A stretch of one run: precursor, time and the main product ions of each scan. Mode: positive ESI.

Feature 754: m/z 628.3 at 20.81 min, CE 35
strong (>30%): 513.4
weak (<5%): 610.5

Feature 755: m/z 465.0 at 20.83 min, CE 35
strong (>30%): 445.1
medium (5-30%): 447.1 448.1

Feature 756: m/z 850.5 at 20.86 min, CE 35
strong (>30%): 421.3 608.4 789.7
medium (5-30%): 314.2 420.3 438.4 814.5 831.9 832.6 833.5

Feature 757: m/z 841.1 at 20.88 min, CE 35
strong (>30%): 726.5 804.6 822.4 823.4 824.5
medium (5-30%): 567.4 595.3 727.5 820.5 821.2

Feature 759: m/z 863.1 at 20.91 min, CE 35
strong (>30%): 813.5 844.4 845.4
medium (5-30%): 652.3 747.4 748.4 749.1 764.4 818.9 846.5

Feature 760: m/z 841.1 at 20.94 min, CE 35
strong (>30%): 810.9 822.5 823.4
medium (5-30%): 695.5 726.4 727.2 742.5 791.6 821.6 824.6

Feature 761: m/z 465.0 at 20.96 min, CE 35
strong (>30%): 445.1
medium (5-30%): 447.0 448.1

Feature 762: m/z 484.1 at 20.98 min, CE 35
strong (>30%): 323.1 377.1 393.1 466.2 467.1
medium (5-30%): 200.0 232.0 273.1 307.1 425.1

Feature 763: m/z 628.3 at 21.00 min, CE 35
strong (>30%): 513.4
weak (<5%): 610.3

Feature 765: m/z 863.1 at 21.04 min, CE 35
strong (>30%): 748.4 749.2 763.8 813.5 844.0 844.7 845.4
medium (5-30%): 734.7 747.8 827.1

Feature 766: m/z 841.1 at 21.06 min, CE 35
strong (>30%): 630.3 726.7 804.3 822.3 823.0 823.6
medium (5-30%): 743.1 796.4 821.2 824.4

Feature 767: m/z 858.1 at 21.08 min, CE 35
strong (>30%): 822.5 838.7 839.6 840.6
medium (5-30%): 647.4 726.2 760.4 765.7 821.4 841.7

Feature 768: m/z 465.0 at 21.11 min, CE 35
strong (>30%): 445.1
medium (5-30%): 447.1 448.2

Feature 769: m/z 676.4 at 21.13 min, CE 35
strong (>30%): 258.1 270.1 276.3 389.3 502.4 512.5 530.4 658.5
medium (5-30%): 288.2 399.2

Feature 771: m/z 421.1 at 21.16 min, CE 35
strong (>30%): 210.0
medium (5-30%): 403.2 404.1

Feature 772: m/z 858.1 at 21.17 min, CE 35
strong (>30%): 838.5 839.8 840.6
medium (5-30%): 726.0 760.3 765.8 793.5 823.4 837.2 841.6

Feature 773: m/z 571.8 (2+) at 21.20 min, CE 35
strong (>30%): 513.4 628.4
medium (5-30%): 246.2 354.1 497.3 554.2 612.2 642.5 828.5 899.7

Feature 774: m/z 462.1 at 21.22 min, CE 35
strong (>30%): 444.0 445.1
medium (5-30%): 178.1 388.0 427.2 428.1
weak (<5%): 354.2 389.1

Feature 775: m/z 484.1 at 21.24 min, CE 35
strong (>30%): 323.1 377.1 393.1 466.1 467.1
medium (5-30%): 200.0 232.1 273.0 307.1 425.2

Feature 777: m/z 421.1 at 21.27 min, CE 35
strong (>30%): 210.0 404.1
medium (5-30%): 403.2

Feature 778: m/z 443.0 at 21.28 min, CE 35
strong (>30%): 200.0 266.0 426.1
medium (5-30%): 156.1 232.0 265.0 323.0 336.1 425.3

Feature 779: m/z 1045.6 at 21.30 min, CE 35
strong (>30%): 1001.6 1015.7 1027.7 1028.7
medium (5-30%): 741.6 758.5 845.6 997.7 1009.7 1010.7

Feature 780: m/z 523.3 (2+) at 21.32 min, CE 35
strong (>30%): 414.3 423.3 505.4
medium (5-30%): 238.1 379.8 405.6 514.4 590.4 758.5 845.6

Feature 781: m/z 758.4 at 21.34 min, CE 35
strong (>30%): 513.4 714.5 740.7 741.7
medium (5-30%): 480.3 514.4 566.4 698.5 723.5 740.0

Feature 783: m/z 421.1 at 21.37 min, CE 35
strong (>30%): 210.0
medium (5-30%): 403.0 404.0

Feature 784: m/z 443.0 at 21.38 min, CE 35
strong (>30%): 200.0 266.0 426.2
medium (5-30%): 156.0 232.0 265.0 323.1 336.1 425.4

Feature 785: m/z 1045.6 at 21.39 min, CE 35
strong (>30%): 1015.7 1027.7 1028.7
medium (5-30%): 741.5 758.6 845.7 997.7 1001.6 1009.7 1010.6

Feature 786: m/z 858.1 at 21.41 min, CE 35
strong (>30%): 839.9 840.7 841.7
medium (5-30%): 437.2 696.7 808.0 822.2 823.3 824.2 838.9

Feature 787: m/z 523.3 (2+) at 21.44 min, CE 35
strong (>30%): 414.4 423.4
medium (5-30%): 238.1 380.0 405.6 505.6 514.5 590.4 758.5 845.5

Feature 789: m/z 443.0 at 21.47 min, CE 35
strong (>30%): 200.1 266.1 426.1
medium (5-30%): 156.1 232.1 265.0 323.0 336.2 425.3

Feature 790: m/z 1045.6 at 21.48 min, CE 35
strong (>30%): 1015.7 1027.7 1028.7
medium (5-30%): 741.5 758.5 845.7 997.7 1001.7 1009.7 1010.7

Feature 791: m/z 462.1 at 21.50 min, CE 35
strong (>30%): 428.1 444.3 445.1
medium (5-30%): 178.1 388.0 427.2 443.3
weak (<5%): 426.4

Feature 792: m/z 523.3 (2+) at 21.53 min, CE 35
strong (>30%): 414.4 423.4 505.3
medium (5-30%): 238.2 379.8 405.7 514.5 590.4 758.6 845.6

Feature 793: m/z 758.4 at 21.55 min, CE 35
strong (>30%): 513.5 714.5 740.6 741.6
medium (5-30%): 480.4 514.5 566.4 698.6 723.5 739.6

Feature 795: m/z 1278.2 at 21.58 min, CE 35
strong (>30%): 554.2 664.2 1066.2 1179.4 1260.0
medium (5-30%): 912.7 1086.7 1138.4 1171.8 1218.8

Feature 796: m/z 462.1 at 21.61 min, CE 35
strong (>30%): 444.3 445.1
medium (5-30%): 178.0 388.0 427.2 428.1 443.4

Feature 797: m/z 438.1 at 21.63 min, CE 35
strong (>30%): 210.0 419.1 420.1
medium (5-30%): 193.0 226.0 389.5 402.2 403.2 421.2 429.0

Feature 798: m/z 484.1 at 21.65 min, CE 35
strong (>30%): 323.1 377.0 393.1 466.2 467.1
medium (5-30%): 227.0 298.1 413.3 425.1 449.3

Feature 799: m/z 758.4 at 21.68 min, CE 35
strong (>30%): 513.4 714.5 739.6 740.6 741.5 748.8
medium (5-30%): 584.3 680.6 684.3 698.6

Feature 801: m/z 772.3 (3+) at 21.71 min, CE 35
strong (>30%): 680.0 756.2
medium (5-30%): 673.9 679.3 791.6 835.2 870.7 906.2 1019.2
weak (<5%): 805.4

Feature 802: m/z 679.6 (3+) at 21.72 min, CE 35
strong (>30%): 755.9 756.6 835.3 906.1 906.7
medium (5-30%): 509.3 550.1 791.7 870.6 871.2

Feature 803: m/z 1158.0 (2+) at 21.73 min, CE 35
strong (>30%): 1019.3 1510.9
medium (5-30%): 805.5 1010.1 1010.7 1098.6 1511.9
weak (<5%): 756.3 1581.9 1668.9

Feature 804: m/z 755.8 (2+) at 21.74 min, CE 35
strong (>30%): 683.1 738.2 1098.6 1236.6
medium (5-30%): 504.3 678.9 747.3 807.5 1007.6 1099.7

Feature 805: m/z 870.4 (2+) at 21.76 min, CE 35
strong (>30%): 756.0 1098.7
medium (5-30%): 746.9 747.6 756.6 791.6 852.5 853.3 1236.6 1465.8

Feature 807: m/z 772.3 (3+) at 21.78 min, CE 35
strong (>30%): 679.9
medium (5-30%): 674.0 755.9 756.5 791.7 835.2 870.7 906.2 1019.4
weak (<5%): 805.4

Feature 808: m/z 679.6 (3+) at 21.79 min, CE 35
strong (>30%): 756.3 906.0
medium (5-30%): 509.3 791.5 792.2 835.0 835.8 870.6 871.2 906.7

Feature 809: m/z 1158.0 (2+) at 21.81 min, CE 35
strong (>30%): 1019.0 1019.7 1510.8 1511.9
medium (5-30%): 805.4 906.4 1010.0 1010.7 1098.6 1581.9

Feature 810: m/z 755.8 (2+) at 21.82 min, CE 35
strong (>30%): 396.3 682.9 738.2 1098.7 1236.6
medium (5-30%): 618.9 679.1 683.5 1007.5 1099.7

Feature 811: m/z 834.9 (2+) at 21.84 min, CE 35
strong (>30%): 756.0
medium (5-30%): 747.2 1098.6
weak (<5%): 683.1

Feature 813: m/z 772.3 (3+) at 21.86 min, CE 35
strong (>30%): 679.9 756.1
medium (5-30%): 674.0 791.7 835.0 835.6 870.7 906.3 1019.3
weak (<5%): 805.4

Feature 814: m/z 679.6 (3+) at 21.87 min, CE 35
strong (>30%): 755.9 756.6 835.2 906.3
medium (5-30%): 298.1 509.3 550.1 791.7 870.5 871.1

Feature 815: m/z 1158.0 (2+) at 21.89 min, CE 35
strong (>30%): 1019.1 1019.7 1510.8
medium (5-30%): 805.4 906.2 1010.3 1098.6 1511.9 1581.9 1668.9

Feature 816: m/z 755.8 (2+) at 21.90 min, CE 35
strong (>30%): 396.1 683.1 738.2 1098.6 1236.6
medium (5-30%): 550.0 575.3 1007.5 1099.7 1165.6

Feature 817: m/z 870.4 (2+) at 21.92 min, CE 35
strong (>30%): 756.2
medium (5-30%): 747.2 791.5 792.1 852.8 1098.6 1099.6
weak (<5%): 757.1 788.8 1236.6

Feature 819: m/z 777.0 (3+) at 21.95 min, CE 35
strong (>30%): 684.6
medium (5-30%): 678.7 763.0 763.6 798.7 842.2 877.5 913.3 1026.3
weak (<5%): 878.1

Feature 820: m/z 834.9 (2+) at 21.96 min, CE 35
strong (>30%): 756.1
medium (5-30%): 747.2 1098.7

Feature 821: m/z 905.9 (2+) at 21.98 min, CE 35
strong (>30%): 756.1 888.2
medium (5-30%): 747.2 791.6 835.0 1098.7 1236.6 1269.7 1307.5 1510.8

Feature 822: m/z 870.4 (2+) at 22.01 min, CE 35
strong (>30%): 756.1
medium (5-30%): 747.4 782.6 791.5 852.8 1098.6 1099.7 1165.6 1236.6
weak (<5%): 683.0

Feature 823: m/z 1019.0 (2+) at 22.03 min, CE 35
strong (>30%): 1098.7 1510.7
medium (5-30%): 756.0 906.0 920.1 939.5 1001.2 1269.8 1462.8 1492.9

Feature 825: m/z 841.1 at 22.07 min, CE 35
strong (>30%): 567.3 575.3 695.4 713.4 823.5
medium (5-30%): 478.2 504.4 677.4 805.5 824.6

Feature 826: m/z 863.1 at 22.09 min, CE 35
strong (>30%): 652.1 747.6 843.9 844.7 845.5
medium (5-30%): 441.5 619.4 651.1 748.7 827.5

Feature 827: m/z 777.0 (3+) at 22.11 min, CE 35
strong (>30%): 684.6 763.2
medium (5-30%): 678.6 798.5 842.2 877.8 1026.3
weak (<5%): 647.3 805.5 913.0

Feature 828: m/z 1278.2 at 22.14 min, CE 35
strong (>30%): 951.8 1053.5 1068.3 1220.0 1230.9 1234.5 1241.7 1248.1 1256.1 1259.7

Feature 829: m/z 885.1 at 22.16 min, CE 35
strong (>30%): 513.5
medium (5-30%): 464.1 770.0 864.9 866.3 867.5
weak (<5%): 445.0 465.2

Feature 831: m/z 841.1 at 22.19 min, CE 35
strong (>30%): 567.2 575.3 695.5 823.5
medium (5-30%): 496.4 504.5 677.5 713.6 805.6 824.6

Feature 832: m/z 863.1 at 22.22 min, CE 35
strong (>30%): 473.3 602.3 619.3 651.1 652.1 747.5 748.2 827.5 844.5 845.5

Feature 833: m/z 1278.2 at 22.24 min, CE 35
strong (>30%): 528.6 807.3 901.8 917.9 1157.1 1165.5 1166.5 1191.5 1259.8 1261.0

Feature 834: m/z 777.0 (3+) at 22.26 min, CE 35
strong (>30%): 684.7
medium (5-30%): 744.5 763.2 798.5 842.2 877.7 913.3 1026.3
weak (<5%): 805.4

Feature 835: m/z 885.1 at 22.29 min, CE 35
strong (>30%): 513.4
medium (5-30%): 445.1 464.1 465.1 849.0 865.0 866.4 867.5
weak (<5%): 463.4 674.5

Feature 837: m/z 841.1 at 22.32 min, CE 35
strong (>30%): 567.4 575.3 695.5 823.5 824.6
medium (5-30%): 496.3 504.3 677.4 713.5 805.4

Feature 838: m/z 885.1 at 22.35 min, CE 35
strong (>30%): 513.4
medium (5-30%): 445.1 464.2 465.2 770.2 865.0 866.4 867.4
weak (<5%): 463.3 496.5

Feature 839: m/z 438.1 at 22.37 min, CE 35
strong (>30%): 210.0 419.2 420.2
medium (5-30%): 208.0 226.1 367.3 389.4 394.3 421.1 429.3

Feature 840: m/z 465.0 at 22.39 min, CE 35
strong (>30%): 445.1
medium (5-30%): 447.1 448.0

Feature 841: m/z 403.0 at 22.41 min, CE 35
strong (>30%): 210.0
medium (5-30%): 211.1 386.1 387.2
weak (<5%): 385.1

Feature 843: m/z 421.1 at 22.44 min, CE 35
strong (>30%): 210.1
medium (5-30%): 403.1 404.0

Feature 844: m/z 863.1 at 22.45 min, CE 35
strong (>30%): 441.2 473.3 474.3 650.9 651.9 747.4 748.0 844.6 845.5
medium (5-30%): 440.3

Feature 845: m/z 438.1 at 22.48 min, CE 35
strong (>30%): 210.2 419.1 420.2
medium (5-30%): 226.3 279.3 389.4 401.3 402.2 421.2 429.0

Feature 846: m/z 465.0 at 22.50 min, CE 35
strong (>30%): 445.1
medium (5-30%): 447.1 448.2

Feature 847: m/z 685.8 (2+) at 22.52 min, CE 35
strong (>30%): 553.9 667.1 668.3 762.5 763.7 875.6 914.0 1035.5 1106.7 1107.8

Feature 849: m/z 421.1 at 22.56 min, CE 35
strong (>30%): 210.0
medium (5-30%): 403.0 404.0

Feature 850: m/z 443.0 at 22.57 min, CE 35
strong (>30%): 200.0 266.0
medium (5-30%): 156.1 232.0 265.0 323.0 336.2 425.6 426.2

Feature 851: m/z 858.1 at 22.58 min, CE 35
strong (>30%): 787.9 791.7 792.4 793.1 840.1
medium (5-30%): 789.0 815.6 839.3 840.7 841.5

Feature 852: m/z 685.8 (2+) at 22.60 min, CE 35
strong (>30%): 473.5 668.3 762.5 763.5 764.3 875.6 914.4 1035.6 1106.4 1107.5

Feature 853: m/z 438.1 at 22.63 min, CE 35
strong (>30%): 210.1 419.2 420.2
medium (5-30%): 226.0 322.1 346.1 389.4 409.3 421.2 428.8

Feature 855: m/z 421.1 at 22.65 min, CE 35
strong (>30%): 210.0
medium (5-30%): 403.2 404.1

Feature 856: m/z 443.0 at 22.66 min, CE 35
strong (>30%): 200.0 266.0 426.0
medium (5-30%): 156.0 232.0 265.0 323.1 336.1

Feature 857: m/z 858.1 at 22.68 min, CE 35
strong (>30%): 822.5 836.9 839.4 840.4
medium (5-30%): 513.5 753.9 788.4 792.6 830.7 841.5

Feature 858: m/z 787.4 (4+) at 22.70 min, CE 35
strong (>30%): 513.5 874.5 879.2 1054.8
medium (5-30%): 514.4 868.7 898.2 927.2 950.9 974.6

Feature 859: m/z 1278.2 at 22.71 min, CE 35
strong (>30%): 750.4 948.8 1000.6 1019.4 1035.8 1234.0 1260.9 1262.1
medium (5-30%): 782.7 1247.8

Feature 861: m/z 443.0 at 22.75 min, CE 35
strong (>30%): 200.0 266.0 426.1
medium (5-30%): 156.0 232.0 265.0 323.1 336.1 425.3

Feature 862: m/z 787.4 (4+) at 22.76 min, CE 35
strong (>30%): 513.5 874.5 879.2
medium (5-30%): 868.8 898.2 927.2 950.9 974.6 1054.5 1055.3

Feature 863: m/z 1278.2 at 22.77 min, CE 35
strong (>30%): 599.6 871.4 1030.2 1095.6 1138.8 1145.5 1217.0 1224.8 1249.3 1261.1

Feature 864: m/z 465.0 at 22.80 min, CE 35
strong (>30%): 445.1
medium (5-30%): 447.0 448.1

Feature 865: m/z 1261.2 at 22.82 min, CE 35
strong (>30%): 811.3 964.5 982.5 1011.4 1121.4 1159.1 1194.7 1211.8 1224.4 1242.7

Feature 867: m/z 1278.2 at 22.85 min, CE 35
strong (>30%): 420.4 811.0 836.7 912.6 1076.8 1139.1 1190.4 1194.2 1260.4 1261.0

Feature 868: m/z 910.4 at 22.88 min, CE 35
strong (>30%): 520.4 892.5
medium (5-30%): 502.3 559.3 576.3 619.4 719.3 875.5 890.2 893.4

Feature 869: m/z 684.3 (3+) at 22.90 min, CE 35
strong (>30%): 756.1 763.2 913.0
medium (5-30%): 665.3 666.4 668.1 835.4 841.9 906.5 969.1

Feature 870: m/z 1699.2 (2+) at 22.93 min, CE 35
strong (>30%): 713.3 1220.5 1669.2 1702.1 1810.6

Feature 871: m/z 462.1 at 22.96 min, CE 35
strong (>30%): 445.1
medium (5-30%): 178.1 427.1 428.1 444.2

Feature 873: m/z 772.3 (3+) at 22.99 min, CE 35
strong (>30%): 680.0
medium (5-30%): 756.0 756.6 791.8 835.3 870.4 871.1 906.3 1019.0 1019.7

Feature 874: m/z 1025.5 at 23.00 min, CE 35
strong (>30%): 804.4 813.4 875.5 893.4 1007.6 1008.5
medium (5-30%): 663.4 681.3 794.4 822.4

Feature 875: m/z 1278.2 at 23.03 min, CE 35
strong (>30%): 1028.5 1119.6 1155.6 1203.4 1242.5 1246.1 1260.7
medium (5-30%): 523.4 791.3 1259.4

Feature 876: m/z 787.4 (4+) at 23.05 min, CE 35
strong (>30%): 513.4 874.5 879.2 1054.9
medium (5-30%): 514.4 694.3 927.2 951.0 974.7 1205.0

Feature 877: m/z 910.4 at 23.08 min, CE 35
strong (>30%): 890.2 892.5
medium (5-30%): 502.3 520.4 559.2 576.4 619.3 719.4 875.5 893.5

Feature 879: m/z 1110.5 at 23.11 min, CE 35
strong (>30%): 513.4

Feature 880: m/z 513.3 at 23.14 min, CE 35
strong (>30%): 175.1 268.1 311.2 339.1 453.4 495.4 496.4
medium (5-30%): 356.2 478.6 479.4

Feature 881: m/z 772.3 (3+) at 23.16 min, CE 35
strong (>30%): 679.9 756.2
medium (5-30%): 674.0 679.3 835.0 835.6 870.8 906.3 1019.5
weak (<5%): 805.4

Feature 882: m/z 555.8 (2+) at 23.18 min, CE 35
strong (>30%): 483.1 513.4 598.3 628.4
medium (5-30%): 246.2 354.1 443.4 546.9 814.6 865.3

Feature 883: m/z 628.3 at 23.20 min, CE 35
strong (>30%): 513.5

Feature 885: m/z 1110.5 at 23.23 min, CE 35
strong (>30%): 513.4

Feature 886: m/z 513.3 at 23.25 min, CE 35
strong (>30%): 175.1 268.2 311.3 339.3 495.4 496.3
medium (5-30%): 338.5 356.4 453.3 479.3

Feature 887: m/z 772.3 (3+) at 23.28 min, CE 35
strong (>30%): 680.0
medium (5-30%): 674.0 679.4 755.8 756.6 835.2 870.7 906.2 1019.0
weak (<5%): 805.3

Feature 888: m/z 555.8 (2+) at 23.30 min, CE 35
strong (>30%): 483.1 513.5 628.5
medium (5-30%): 246.3 354.1 443.4 598.2 814.5 865.5 936.3

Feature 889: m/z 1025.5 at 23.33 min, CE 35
strong (>30%): 813.4 875.5 893.5 1007.6 1008.5
medium (5-30%): 663.3 794.5 804.4 822.5 990.6

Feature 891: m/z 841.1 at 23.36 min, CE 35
strong (>30%): 513.4 567.5 695.5 747.9 772.9 822.3 823.4 826.2
medium (5-30%): 573.3 751.3

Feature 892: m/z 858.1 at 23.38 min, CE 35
strong (>30%): 787.8
medium (5-30%): 513.4 514.5 783.5 788.6 805.5 814.6 822.6 839.6 840.6

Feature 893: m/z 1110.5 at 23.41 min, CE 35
strong (>30%): 513.4

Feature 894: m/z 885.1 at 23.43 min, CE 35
strong (>30%): 513.4
medium (5-30%): 445.1 462.1 464.1 465.2 864.9 867.4 868.3

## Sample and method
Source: Homo sapiens
Mass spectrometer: Thermo LTQ XL
Study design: In-gel proteomic characterization of pooled exercise-induced sweat to deepen coverage of the sweat protein content. Pooled sweat was separated on two SDS-PAGE gels with different loading (peptide-based vs protein-based), and gel slices were analysed.
Material: sweat
Method: gel loaded with 2ug_Protein
Treatment: exercise on treadmill
Fraction: gel slice L
Sample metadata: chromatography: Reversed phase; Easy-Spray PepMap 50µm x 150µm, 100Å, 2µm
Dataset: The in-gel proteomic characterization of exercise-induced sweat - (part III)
